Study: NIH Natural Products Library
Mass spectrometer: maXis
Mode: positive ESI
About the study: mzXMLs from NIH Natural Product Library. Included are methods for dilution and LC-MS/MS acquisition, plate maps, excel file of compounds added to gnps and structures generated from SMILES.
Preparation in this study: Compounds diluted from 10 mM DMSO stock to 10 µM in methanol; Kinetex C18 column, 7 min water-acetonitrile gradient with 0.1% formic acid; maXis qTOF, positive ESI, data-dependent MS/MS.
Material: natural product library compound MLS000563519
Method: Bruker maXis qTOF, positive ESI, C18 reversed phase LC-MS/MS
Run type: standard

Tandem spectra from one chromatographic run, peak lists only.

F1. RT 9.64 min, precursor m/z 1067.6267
122.964 390
134.955 296
146.969 254
152.991 229
164.981 999
165.993 119
167.003 406
167.190 93
174.984 339
176.979 423
227.122 76
235.140 398
236.910 305
236.935 169
307.735 483
554.266 288
636.016 313
724.057 347
724.598 347
730.960 525
762.657 432
800.828 178
888.975 517
899.611 110
901.457 474
913.436 406
917.971 212
935.207 42
939.130 432
983.864 152
983.914 203
1001.970 119
1002.997 203
1040.903 144
1060.411 212

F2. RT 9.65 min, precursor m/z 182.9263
97.969 999
98.971 346
99.949 362
101.943 283
102.948 370
109.953 220
111.945 157
112.953 425
113.963 260
113.993 291
116.975 503
118.937 307
126.969 535
139.998 322
141.962 268
150.906 252
155.061 346
155.959 315
169.072 322
171.902 346
178.078 488

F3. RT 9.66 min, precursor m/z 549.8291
111.976 225
112.954 181
115.960 999
116.955 299
117.871 181
133.968 215
141.119 211
166.943 362
204.935 196
204.963 264
220.104 206
228.901 181
236.968 186
238.958 225
245.821 230
247.938 201
285.059 196
305.887 196
320.928 225
339.237 206
342.916 309
363.817 201
401.804 274
406.252 215
407.846 201
413.711 186
420.765 181
422.003 211
429.357 250
431.930 211
444.278 220
452.834 240
453.953 206
459.785 313
519.267 294
523.977 421

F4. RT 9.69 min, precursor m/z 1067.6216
104.953 55
164.984 999
165.991 128
166.981 383
174.978 272
229.139 266
547.884 283
672.085 183
744.904 161
748.684 144
755.922 172
767.987 166
794.729 278
883.909 178
922.058 122
945.968 122
984.914 122
985.926 100
1001.951 166
1003.930 100
1004.946 133
1025.008 94
1031.006 178

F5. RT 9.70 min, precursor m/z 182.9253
97.968 776
98.974 446
100.930 383
112.958 489
113.966 521
116.976 298
118.946 500
126.966 457
128.939 404
128.954 999
132.947 276
141.957 542
142.962 606
143.060 361
155.056 340

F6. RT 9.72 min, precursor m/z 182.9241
97.969 999
98.113 92
99.935 275
100.934 366
101.947 229
101.961 175
107.043 267
108.968 427
110.959 282
111.947 259
116.973 343
126.969 313
134.944 320
137.966 313
138.966 381
161.908 328
174.990 275

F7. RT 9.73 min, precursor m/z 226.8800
97.973 999
98.957 216
100.929 721
101.954 453
104.961 422
108.021 350
112.926 299
116.927 350
116.974 206
118.963 299
120.957 474
126.944 340
138.962 876
140.902 103
140.961 515
142.066 474
142.976 371
145.945 443
149.937 82
160.910 268
161.944 546
163.948 463
166.956 381
167.953 299
174.987 319
177.990 155
179.915 474
182.014 391
184.964 494
185.915 340
187.948 350
194.926 360
196.920 350
198.945 598
201.872 474
209.096 422

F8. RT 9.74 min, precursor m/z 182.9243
96.071 224
97.970 999
98.962 155
100.930 182
101.947 150
113.962 201
115.062 87
115.988 210
116.972 233
118.948 187
120.953 182
126.942 169
126.966 146
128.952 160
136.949 160
139.041 78
140.948 397
149.881 123
155.972 196
180.990 233

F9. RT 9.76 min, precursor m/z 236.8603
104.957 319
114.951 371
130.992 587
132.908 319
139.986 453
141.953 412
143.086 453
144.918 546
147.068 227
149.908 999
149.968 391
167.860 319
168.924 288
184.977 443
185.926 258
190.876 587
201.869 247
213.927 474
221.832 360

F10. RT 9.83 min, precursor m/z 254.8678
117.959 295
120.955 417
131.003 365
134.956 278
145.069 339
165.902 408
168.917 356
169.927 339
183.910 999
186.932 374
197.924 330
198.928 434
212.964 382
215.058 252
218.948 426
234.938 226

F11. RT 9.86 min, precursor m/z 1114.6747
130.969 105
151.043 135
191.027 116
192.019 86
194.035 999
195.045 108
195.103 40
196.033 108
199.023 124
204.033 127
211.049 73
211.995 92
473.024 43
559.620 76
616.878 103
736.675 97
747.579 92
812.688 108
829.329 46
831.939 46
847.933 67
851.652 49
851.809 46
857.628 81
883.442 57
922.009 122
944.952 70
950.436 57
1037.067 38
1060.392 105
1073.883 40

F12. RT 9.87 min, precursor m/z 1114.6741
107.965 155
146.065 58
175.954 72
176.020 155
187.049 130
192.016 216
194.036 999
194.118 180
195.035 270
196.034 711
196.058 137
197.024 108
198.045 148
198.112 162
201.960 119
204.033 130
212.020 159
221.998 198
268.078 79
366.133 123
391.829 40
523.927 83
694.749 97
748.902 76
750.090 151
771.582 76
840.630 141
884.051 47
922.953 94
943.986 87

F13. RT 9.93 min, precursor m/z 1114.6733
172.116 84
172.869 88
178.028 108
189.057 98
192.013 122
192.058 145
194.034 999
195.038 263
195.847 98
196.029 732
197.046 145
263.965 128
297.233 138
552.843 84
589.033 101
624.693 91
702.614 115
760.949 78
796.953 105
797.402 78
826.082 105
848.641 95
852.617 138
863.508 108
874.603 105
877.507 74
922.022 81
923.588 159
944.965 122
948.780 44
950.688 51
954.761 74
956.619 67
968.493 64
993.923 81
1079.199 169

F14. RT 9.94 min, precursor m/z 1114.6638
170.015 145
174.010 184
176.028 110
176.047 162
178.022 136
192.019 136
194.033 999
195.028 140
196.035 307
437.916 96
515.438 123
533.969 140
568.673 118
597.838 79
606.056 210
610.749 188
690.569 35
779.196 158
816.870 114
837.649 136
864.736 153
892.522 110
944.004 123
958.392 66
963.507 75
972.355 88

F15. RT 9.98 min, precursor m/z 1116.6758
123.979 223
132.827 189
152.974 142
176.018 185
194.035 999
194.071 156
195.037 147
196.031 175
196.058 218
212.036 223
215.046 161
418.885 147
572.400 218
636.799 114
659.641 213
703.426 170
705.534 109
727.746 99
807.556 104
823.504 147
836.969 137
851.559 118
855.117 142
873.402 175
878.981 279
887.528 118
922.082 151
937.015 204
974.491 99

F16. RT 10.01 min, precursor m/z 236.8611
97.989 368
132.901 315
149.906 421
151.016 515
151.939 568
152.930 558
157.130 431
160.910 999
161.048 526
162.941 620
165.904 337
166.941 568
167.920 442
177.868 400
178.910 599
197.941 431
199.844 242
234.944 242
